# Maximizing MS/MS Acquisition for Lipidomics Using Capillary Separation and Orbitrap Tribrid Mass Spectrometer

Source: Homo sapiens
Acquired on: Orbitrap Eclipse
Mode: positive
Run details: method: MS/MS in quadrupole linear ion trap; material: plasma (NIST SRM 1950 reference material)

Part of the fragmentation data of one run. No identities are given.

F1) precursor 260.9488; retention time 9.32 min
80.8980 100
134.9861 26
82.9250 16
176.9510 13
243.0970 10
219.0420 10
201.0560 9
202.8690 7
104.9680 6
215.0330 6
233.0790 6
158.9180 6
120.0520 5
159.9700 5

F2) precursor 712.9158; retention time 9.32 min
216.0580 100
202.1570 45
217.1050 41
285.0871 36
123.0871 34
298.0830 31
606.0970 30
158.8701 29
464.2111 29
392.2180 28
397.7390 27
203.1931 25
442.3591 24
80.9730 23

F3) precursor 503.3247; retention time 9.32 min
467.3330 100
86.0320 38
299.0960 26
123.1330 26
101.9740 20
440.4350 12
148.9981 12
202.1301 10
246.1790 9
345.1611 8
99.9750 8
445.1240 8
302.1091 7
415.0560 7

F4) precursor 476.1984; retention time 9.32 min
372.1380 100
227.9700 53
222.1920 50
334.7590 50
300.0650 44
383.7961 40
223.0201 40
148.9080 39
150.9940 38
298.1790 38
241.0740 37
227.1931 36
300.9360 35
297.2751 34

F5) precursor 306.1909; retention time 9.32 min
99.0370 100
164.0710 93
165.0981 79
102.1280 20
123.1260 19
288.1350 17
81.1140 17
145.0500 15
202.0930 14
83.9561 12
183.0291 12
143.0981 11
206.1790 10
113.0640 9

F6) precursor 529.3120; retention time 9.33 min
102.1230 100
123.0871 44
429.2090 31
511.3011 27
285.2671 24
184.1150 23
469.1960 23
202.0391 15
389.2971 13
228.1170 12
306.3451 11
449.3061 10
209.0190 10
343.2891 10

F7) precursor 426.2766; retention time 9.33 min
228.9740 100
270.9181 73
202.0610 48
123.0641 28
285.2350 26
348.9250 25
302.1470 19
100.9500 19
284.8100 18
102.1090 15
326.0921 14
84.0691 13
98.9621 10
81.0501 10

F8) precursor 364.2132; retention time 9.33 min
202.0620 100
123.0900 88
81.0880 72
149.0040 65
142.9821 65
144.9431 62
56.9591 44
184.1810 37
99.0941 36
310.2080 35
346.0321 33
102.0441 32
328.1201 30
91.0390 30

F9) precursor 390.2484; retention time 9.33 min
102.1080 100
123.1360 99
202.1790 90
285.2120 56
216.0550 52
203.0320 40
184.0970 40
290.1340 36
124.1250 33
193.2280 31
143.1330 29
81.0300 27
217.0661 26
84.0051 26

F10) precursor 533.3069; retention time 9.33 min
239.1410 100
102.0411 79
221.0850 74
225.0060 67
299.0860 56
149.0420 38
166.9950 31
184.1630 25
295.1580 22
284.7260 16
285.2130 15
216.0461 15
485.3151 13
486.2471 12

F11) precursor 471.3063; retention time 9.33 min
216.2010 100
258.2150 85
123.1031 53
372.2050 28
334.8050 19
302.2720 13
201.9400 10
183.9580 10
132.9950 10
81.0260 9
425.0150 9
366.9580 9
390.1820 9
176.0891 8

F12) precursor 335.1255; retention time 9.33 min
120.9820 100
80.9360 64
240.9520 56
148.9850 37
202.1230 33
241.2720 27
123.0820 24
102.0830 22
82.9191 21
83.9680 21
91.0840 17
203.0670 15
285.1740 14
317.1950 13

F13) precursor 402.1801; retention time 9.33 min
226.0430 100
296.1110 93
225.0540 74
240.1160 65
222.1190 63
239.1650 48
98.9700 47
300.0211 42
221.0990 42
295.0540 25
148.9730 25
228.0630 22
91.0441 18
100.0340 15

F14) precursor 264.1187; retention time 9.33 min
222.0390 100
204.0000 37
202.1020 9
123.0851 8
102.0860 8
206.0591 7
80.9820 6
57.9540 6
220.1040 4
246.9310 4
144.9450 3
220.9470 3
246.1530 3
144.0650 2

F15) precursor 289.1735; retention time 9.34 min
148.0461 100
90.8990 69
165.9960 58
202.1200 23
99.0220 20
145.0531 19
123.1350 18
220.9570 15
80.9381 14
229.0360 13
143.0570 10
203.0230 10
186.9790 10
168.9500 10

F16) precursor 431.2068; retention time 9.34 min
215.9760 100
217.0820 93
119.0650 70
98.9640 39
135.1281 33
123.1020 24
124.1300 19
158.9910 19
90.9751 14
361.0010 13
208.9491 12
115.0110 9
117.1040 9
226.9250 8

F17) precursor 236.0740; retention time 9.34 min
57.0070 100
180.0470 87
219.0851 61
141.0251 29
95.1120 22
218.0210 22
76.9171 21
178.9410 20
57.9620 19
55.9650 16
104.0001 16
208.0421 14
86.0490 14
58.9931 13

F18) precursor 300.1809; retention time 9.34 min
123.1360 100
216.1110 37
102.1391 33
202.1071 30
143.0430 28
81.0731 27
282.1421 21
159.0390 20
112.1390 17
176.0520 16
56.9610 15
115.0140 15
193.0880 14
168.1611 12

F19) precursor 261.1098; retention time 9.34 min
80.8771 100
135.0470 24
203.0450 11
144.9420 11
82.9720 9
243.0670 8
218.9800 7
201.0201 7
120.0560 6
123.1570 5
95.0500 4
149.1000 4
56.9480 4
203.9311 4

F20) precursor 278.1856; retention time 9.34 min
222.0590 100
204.0600 85
206.0590 33
58.0390 20
122.9901 14
202.0210 13
97.0570 11
81.0280 11
159.0650 10
171.1641 9
210.1600 9
57.0420 9
145.1001 8
235.9380 8

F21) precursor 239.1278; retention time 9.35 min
221.0170 100
90.9881 79
88.9500 27
72.9510 19
123.0530 19
105.0420 15
56.9560 14
94.9631 13
109.0680 12
133.1320 12
162.8990 10
179.0600 9
148.9260 9
80.9330 9

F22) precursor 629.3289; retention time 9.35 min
102.0100 100
184.0851 87
246.1200 75
385.2470 69
328.1211 54
371.2420 52
260.0600 48
123.0730 46
202.1131 41
216.0801 28
446.0410 19
84.0660 18
529.4520 18
166.1190 17

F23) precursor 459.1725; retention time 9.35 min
216.0461 100
246.0910 86
123.1650 36
360.1010 31
102.0770 18
159.0020 14
320.1490 11
224.9910 8
149.0381 8
226.0311 7
81.0150 6
272.1021 6
176.0821 5
239.0280 5

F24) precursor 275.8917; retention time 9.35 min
222.0380 100
204.0790 80
202.1350 49
99.0570 43
258.1900 34
90.9620 29
234.0611 22
135.0400 20
100.1020 19
259.9321 18
240.9431 18
225.8630 16
220.1160 15
144.9531 15

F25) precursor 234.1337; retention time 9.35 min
179.0650 100
56.9781 85
123.1240 11
102.0461 8
217.2060 7
164.9371 5
81.0371 5
174.9990 4
118.9790 4
101.0431 4
95.0260 4
86.1090 4
207.1120 4
177.2021 4

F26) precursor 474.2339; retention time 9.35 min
216.1290 100
123.0521 83
202.1300 49
284.9730 26
81.0340 26
404.0350 25
143.1300 24
261.1660 23
250.0350 22
260.0480 22
346.0560 20
217.2050 19
158.9380 18
216.8980 18

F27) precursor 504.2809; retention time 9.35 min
102.0331 100
334.7791 65
216.0630 62
123.1440 51
290.1350 41
468.3790 38
202.1401 35
140.1461 31
312.8610 31
86.0330 29
454.3181 27
246.0941 26
84.0331 23
298.7940 23

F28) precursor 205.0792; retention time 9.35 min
164.9581 100
163.9921 35
100.0051 12
54.9040 8
168.0410 4
147.9450 4
150.0570 3
88.0181 3
165.8200 2
163.0460 2
86.0030 2

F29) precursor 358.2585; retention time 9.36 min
99.1100 100
269.1161 14
258.1071 13
54.9391 7
102.0990 7
144.0950 6
225.1120 5
123.0780 4
81.0120 4
218.1970 3

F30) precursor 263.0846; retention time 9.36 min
221.1070 100
82.9110 52
80.9560 49
163.9801 19
203.0761 18
245.1650 17
163.0380 15
135.0720 12
123.1090 9
204.9321 9
164.9610 8
147.0530 7
109.1220 7
121.1420 7

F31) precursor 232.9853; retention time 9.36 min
176.9001 100
96.9941 95
56.8931 82
191.1190 78
215.2630 75
133.0480 73
105.1070 62
205.0600 54
173.0800 53
159.0031 52
153.0381 50
58.9460 48
95.0990 44
148.8820 41

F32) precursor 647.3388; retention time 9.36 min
216.1400 100
433.0700 40
123.1100 30
202.1700 21
184.0940 13
242.1841 7
386.3350 6
297.8200 6
569.1110 6
133.0630 6
284.2230 5
83.8930 5
498.3000 5
385.9971 5

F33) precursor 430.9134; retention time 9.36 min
98.9790 100
216.2260 86
217.1490 75
119.1021 56
208.8810 32
81.0010 27
135.0070 24
90.9781 20
158.9870 20
123.0500 18
360.8370 13
226.9241 12
210.9570 11
117.1330 9

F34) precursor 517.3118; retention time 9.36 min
102.1381 100
225.0810 69
239.0150 62
257.0230 50
200.1091 48
123.1030 48
302.2030 37
221.0540 34
328.1741 31
384.2940 28
295.1851 26
255.1181 24
449.2630 17
285.0831 16

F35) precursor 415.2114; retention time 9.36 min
119.0011 100
142.9270 28
344.8690 27
91.0551 18
73.0541 13
81.0150 8
83.0420 7
133.0291 6
209.0590 5
278.9760 5
223.2180 4
217.0561 4
135.1240 4
274.0001 4

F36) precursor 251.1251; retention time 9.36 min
58.9051 100
148.9711 25
98.9140 19
233.0780 14
56.9591 12
191.0550 11
135.0180 11
95.0191 10
153.1031 10
80.9380 8
123.0950 6
120.0520 6
121.1180 6
137.1460 5

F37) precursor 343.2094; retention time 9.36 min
203.0220 100
144.1561 49
123.0780 27
327.0881 20
86.0770 19
80.9640 17
164.0540 16
102.0630 14
88.9631 10
132.9751 9
158.9831 8
129.9990 8
162.9990 8
142.9760 8

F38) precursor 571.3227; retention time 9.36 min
371.2350 100
216.1370 60
202.1060 59
357.2720 32
464.2760 16
298.0590 16
453.2340 12
144.9461 12
166.1630 11
124.0751 10
510.9280 10
324.3900 10
361.1530 9
333.1451 9

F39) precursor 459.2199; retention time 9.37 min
225.0540 100
298.9980 82
239.1290 69
221.0960 55
149.0030 52
166.9900 50
90.9990 26
295.0860 24
227.0051 19
369.0700 13
123.1090 13
216.1731 11
280.9901 10
73.0411 10

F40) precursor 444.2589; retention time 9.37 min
203.0710 100
185.0760 23
139.1500 12
71.0210 12
56.9061 7
121.0940 5
240.1000 4
239.0011 4
148.9680 4
221.1620 3
86.0871 2
167.0490 2
315.1320 2
123.0910 2

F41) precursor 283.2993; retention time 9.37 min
142.0860 100
88.0240 36
54.9721 10

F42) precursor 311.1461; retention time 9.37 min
239.0860 100
221.1360 81
225.0220 38
91.0770 18
73.0360 18
227.0060 6
123.0270 6
242.8521 3
56.9801 3
134.9641 3
80.9780 3
147.0260 3
231.0350 3
163.0240 3

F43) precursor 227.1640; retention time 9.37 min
54.9991 100
91.0551 64
83.0551 48
73.0411 18
84.9480 7
209.0581 6
69.0000 5
121.1170 4
123.0311 4
107.0790 3
125.9871 3
84.0300 3
94.9960 3
56.9970 3

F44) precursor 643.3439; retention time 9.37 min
429.3320 100
216.1440 96
342.2750 54
123.0741 45
102.0950 35
84.0630 35
298.2970 33
184.0011 32
260.1760 28
613.0511 27
259.8370 23
382.2480 20
302.1010 19
81.0220 19

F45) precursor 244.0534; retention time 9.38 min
83.0650 100
54.9751 83
144.0580 69
84.9080 48
226.1651 43
163.9680 38
86.9881 23
72.9920 21
104.0670 18
102.0930 17
159.8671 17
69.0180 14
123.0671 14
102.9950 13

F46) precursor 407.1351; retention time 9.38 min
203.0750 100
102.0540 99
334.8040 59
80.9870 55
389.0920 50
349.0020 48
134.9630 43
232.9951 42
227.1280 40
231.0071 37
84.0660 34
270.8181 33
83.0440 33
287.0520 31

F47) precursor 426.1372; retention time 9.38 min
229.0520 100
284.7890 64
202.1160 61
270.8220 56
123.1490 55
385.1460 39
101.0940 38
285.2780 35
384.7800 27
302.0080 23
84.0200 21
325.8260 21
57.0310 18
348.9701 18

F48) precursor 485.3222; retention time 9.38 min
184.1750 100
202.0981 27
302.2360 20
123.0950 19
385.3430 15
284.1870 10
284.9610 8
84.0580 7
384.9700 6
128.0430 6
345.1650 6
143.1391 4
145.0930 3
324.1140 3

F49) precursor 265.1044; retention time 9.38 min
80.9840 100
223.0271 66
145.0050 63
102.0701 52
158.9041 48
98.9230 48
84.0400 32
123.1021 29
135.0360 28
177.0870 28
149.0760 25
82.9081 24
69.0030 22
246.9471 22

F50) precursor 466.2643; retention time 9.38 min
123.0661 100
202.1080 80
99.0561 61
363.0910 58
216.0210 57
346.1980 55
243.7310 55
184.1330 53
433.0280 50
73.0691 49
81.0291 43
102.0990 43
143.0420 43
203.0720 41

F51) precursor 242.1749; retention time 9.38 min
216.0340 100
157.9200 85
86.0891 74
126.0600 54
159.9901 45
175.9850 36
167.9431 27
114.0841 23
214.0500 14
186.1110 11
233.8720 10
200.0780 10
164.0231 9
99.0681 9

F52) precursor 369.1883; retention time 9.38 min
299.0470 100
149.0040 86
167.0231 77
281.0381 17
327.0790 14
225.0051 7
90.9880 5
72.9510 5
283.0150 4
123.1120 2

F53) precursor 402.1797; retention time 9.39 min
227.0060 100
123.0770 59
224.9770 55
302.1171 51
105.0070 47
298.1071 47
225.9610 38
148.9550 36
223.0410 35
202.1120 34
240.7710 33
222.0930 32
241.1520 31
101.9911 31

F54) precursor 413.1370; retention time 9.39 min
142.9470 100
102.0820 35
80.9750 34
202.0530 27
313.3790 24
123.1070 22
133.1080 20
208.9891 14
184.1310 14
312.9880 13
233.1270 13
189.0980 13
158.9600 13
296.9630 13

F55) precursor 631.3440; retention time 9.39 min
216.0930 100
314.1960 88
442.1790 74
123.1090 56
498.2670 38
371.1750 37
101.9140 37
531.3270 35
416.2570 32
256.0560 27
158.0471 26
284.7020 25
549.1320 25
581.3340 24

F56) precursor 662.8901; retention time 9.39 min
216.0991 100
260.0551 73
284.2990 60
123.0761 50
533.9031 47
325.7841 42
166.1770 32
202.1350 32
203.0470 32
543.2470 31
555.9170 31
433.4241 31
562.7520 31
413.3320 30

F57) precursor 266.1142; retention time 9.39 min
224.0430 100
100.0490 14
222.0200 11
142.0380 11
123.0630 7
80.9840 7
59.0110 7
248.0690 6
57.0690 5
186.1070 5
101.0371 4
150.1130 4
174.0611 4
69.0321 4

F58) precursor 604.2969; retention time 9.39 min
568.3880 100
123.0810 78
216.1210 74
246.0890 61
360.1880 48
390.1371 44
102.0390 35
202.1390 31
258.0340 27
428.7920 23
271.8611 22
476.4520 18
80.8730 18
257.0611 17

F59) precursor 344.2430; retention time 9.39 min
203.0600 100
344.2400 87
144.0260 49
123.0931 45
86.0900 25
216.1380 18
164.0281 14
89.0880 14
326.9891 10
101.9481 10
81.0490 9
143.0620 9
202.0630 9
56.9810 8

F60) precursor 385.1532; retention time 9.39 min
129.0130 100
144.0601 86
184.1980 85
111.0571 73
147.0990 55
122.9791 51
355.0880 39
164.1370 37
228.0540 36
285.0590 36
242.1210 35
225.0381 35
226.9130 35
222.0731 34

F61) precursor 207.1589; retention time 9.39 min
165.9850 100
163.9940 32
80.9581 28
164.9991 20
133.0560 8
57.0090 8
147.0681 8
122.9790 8
163.0720 8
161.0381 8
189.1870 7
149.0710 6
119.0440 6
73.0670 6

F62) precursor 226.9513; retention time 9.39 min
54.9831 100
83.0891 50
90.9390 29
73.0001 19
84.9921 7
209.0690 3
56.9531 3
121.0270 3
68.9730 2
95.0190 2
122.9901 2
81.0601 2

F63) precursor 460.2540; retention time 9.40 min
216.1241 100
246.1871 83
123.1121 33
360.0891 30
159.0170 19
225.0511 9
320.2250 7
300.0190 7
239.0340 7
148.9990 6
144.9861 6
226.0700 6
167.0491 6
240.0680 6

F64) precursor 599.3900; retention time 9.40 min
216.1620 100
184.2301 96
298.2550 85
385.2910 55
102.0930 51
499.3481 35
123.1240 22
302.1841 18
202.0630 15
84.0390 13
467.3160 12
285.0561 12
166.0670 11
459.1910 6

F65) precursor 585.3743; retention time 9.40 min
216.0661 100
284.1670 91
202.1160 72
102.1080 65
184.1821 60
123.1560 54
371.1360 46
485.2701 40
385.1960 38
83.9550 18
324.0731 15
166.0690 13
302.1350 13
402.3560 12

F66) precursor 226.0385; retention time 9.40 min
54.9170 100
105.0770 40
81.0390 35
79.0680 14
147.0921 4
209.0080 4
69.0631 4
99.0601 4
95.0680 2
56.9070 2
123.0630 2
97.0550 2
109.0891 2

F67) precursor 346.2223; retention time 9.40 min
224.0070 100
102.1011 59
247.1130 36
103.0960 22
124.0591 22
246.0440 18
123.0741 17
206.0250 17
291.2030 15
143.1570 14
99.0260 11
81.0840 11
100.0930 11
145.9270 11

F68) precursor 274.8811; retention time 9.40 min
80.9441 100
122.9950 15
217.1331 12
257.2470 11
176.9940 11
201.1280 10
90.8600 9
202.1830 8
215.2210 7
82.8930 7
99.0760 7
189.1311 6
102.0460 6
145.1000 6

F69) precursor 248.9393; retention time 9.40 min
161.0871 100
118.0730 70
193.1570 70
221.0850 61
191.0811 56
231.1100 45
174.9941 42
56.9890 40
107.0900 39
133.0661 35
80.9340 29
121.0510 28
189.0230 27
109.0760 27

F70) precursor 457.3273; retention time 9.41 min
457.3210 100
102.0981 36
123.1270 16
202.1120 12
335.1470 10
80.9740 10
246.1300 9
133.0731 8
184.2040 8
357.2990 7
407.3060 7
284.6910 7
327.3281 7
143.0040 6

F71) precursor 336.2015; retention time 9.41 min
336.2040 100
123.1111 19
202.0641 19
121.0780 18
81.0481 13
241.9731 9
122.0190 9
97.0190 9
101.0850 8
145.1591 7
171.1250 7
99.1330 7
102.0660 7
58.0451 6

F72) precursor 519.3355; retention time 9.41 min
102.0540 100
299.0800 57
483.3460 33
149.0150 21
122.9870 20
419.2970 17
239.1191 16
334.8550 14
376.1580 13
453.2560 12
344.9160 12
223.0150 11
202.0590 11
135.9850 10

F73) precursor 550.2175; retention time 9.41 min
240.0240 100
241.0670 90
239.0040 83
221.1081 75
222.0041 70
223.1400 60
372.0791 59
227.0111 50
298.0320 43
302.0630 41
225.1800 39
226.0290 38
301.0270 35
149.0890 33

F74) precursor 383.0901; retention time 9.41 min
203.0320 100
241.9930 22
216.0580 13
126.0751 8
122.9650 8
80.9560 7
202.0720 7
325.0910 5
188.9200 5
135.0560 5
82.9120 5
259.9420 5
219.0061 4
365.1451 4

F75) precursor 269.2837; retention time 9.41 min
98.9881 100
54.9691 33
56.9731 9
188.9641 9
81.0130 7
69.0860 4
82.9990 4
251.1600 4
123.1030 4
95.0891 3
97.0681 3
218.9730 2
85.0421 2

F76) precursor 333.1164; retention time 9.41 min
80.9250 100
99.1190 31
202.0810 31
158.9371 28
166.9561 25
142.9630 22
184.0201 21
97.0340 20
145.0351 20
305.0080 19
216.1200 18
217.0580 16
214.9731 16
135.0150 15

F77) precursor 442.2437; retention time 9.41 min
216.0710 100
123.1220 88
284.9220 70
335.2520 66
102.0741 49
202.1720 44
228.0070 35
80.9971 27
184.1470 21
143.0240 21
284.1380 19
217.0420 17
84.0500 17
100.0270 17

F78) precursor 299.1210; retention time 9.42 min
281.0721 100
164.9840 16
163.0491 7
117.0751 7
135.0280 5
80.9700 5
164.0361 5
57.0051 4
69.0720 4
54.9290 3
282.8800 3
85.0600 3
201.9960 3
122.9920 3

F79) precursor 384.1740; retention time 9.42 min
253.0260 100
384.1780 79
202.0560 31
123.0960 23
102.0461 20
243.0230 19
184.1380 16
158.0040 13
59.0300 13
279.1411 13
80.9380 8
241.9121 7
84.0510 7
334.7790 7

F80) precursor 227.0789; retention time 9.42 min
55.0181 100
83.0510 46
90.9520 26
72.9731 20
84.9410 6
209.0580 3
109.1051 3
121.0970 2
95.0720 2
69.0481 2
81.0260 2

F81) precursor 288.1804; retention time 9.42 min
147.1060 100
74.0390 93
165.1350 63
84.9790 41
123.0780 22
164.0091 14
100.0021 13
270.0190 11
156.0460 10
57.9491 9
214.0970 9
80.9651 8
71.9410 8
244.0440 8

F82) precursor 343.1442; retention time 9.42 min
202.0611 100
220.1360 89
143.1030 55
123.0831 53
81.0011 47
162.9790 36
91.0130 34
102.0861 28
144.9900 25
105.0601 24
73.0430 24
159.0351 16
84.0240 16
216.1620 15

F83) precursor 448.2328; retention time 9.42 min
119.1370 100
135.0610 53
149.0500 32
99.1240 30
123.1240 27
151.0741 22
362.1281 18
149.9961 16
81.0260 13
132.9860 11
120.0150 10
73.0340 10
202.0691 10
102.0560 10

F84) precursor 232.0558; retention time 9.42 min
204.0630 100
86.0910 41
99.0770 33
206.0490 32
90.9260 28
54.9110 28
100.0310 25
84.9700 24
193.8510 23
148.0180 23
151.9741 20
56.9480 20
173.9980 19
213.9710 18

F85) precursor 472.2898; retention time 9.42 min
258.3091 100
216.0950 93
102.1011 74
372.1620 35
81.0460 16
184.1910 16
133.0550 14
335.1750 13
257.9980 12
158.9511 11
284.0980 11
331.1561 11
202.1021 10
102.9621 10

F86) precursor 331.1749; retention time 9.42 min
99.0280 100
81.0130 23
123.1540 21
203.0180 20
271.0420 20
82.9340 16
164.9950 14
229.0200 14
313.3520 14
84.0651 12
273.0340 11
148.9170 10
54.9830 10
124.1660 9

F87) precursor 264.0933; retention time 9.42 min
222.0551 100
204.0930 57
264.0960 25
123.1230 9
102.0660 8
206.0260 8
57.9561 7
202.1021 7
81.0540 5
246.9990 5
220.9680 4
246.1760 4
100.0130 3
163.9901 3

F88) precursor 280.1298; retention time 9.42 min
149.9041 100
148.9561 85
224.0421 64
280.1280 55
56.9180 21
80.9280 14
220.1470 14
123.0661 12
100.1030 11
141.9990 9
206.0380 8
171.0290 7
262.1071 7
221.1050 6

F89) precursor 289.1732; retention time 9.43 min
168.0800 100
149.0880 30
148.0921 29
166.1870 24
167.0670 22
80.9570 15
123.0780 15
201.9731 12
168.9711 11
102.1260 11
99.0330 10
104.9921 8
272.2050 7
127.0180 6

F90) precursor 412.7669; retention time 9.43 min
142.9440 100
80.9730 99
201.9330 40
82.9460 38
232.9881 34
90.9460 28
312.9660 25
354.8930 23
297.0690 21
234.9121 20
284.1800 18
183.9900 17
216.9231 15
208.8950 14

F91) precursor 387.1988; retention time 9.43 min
227.0230 100
241.0630 53
387.1950 51
223.0520 44
224.9361 35
225.2690 31
143.0700 31
239.0770 31
149.0710 29
221.0100 29
226.0450 28
167.0450 27
301.1270 25
73.0730 20
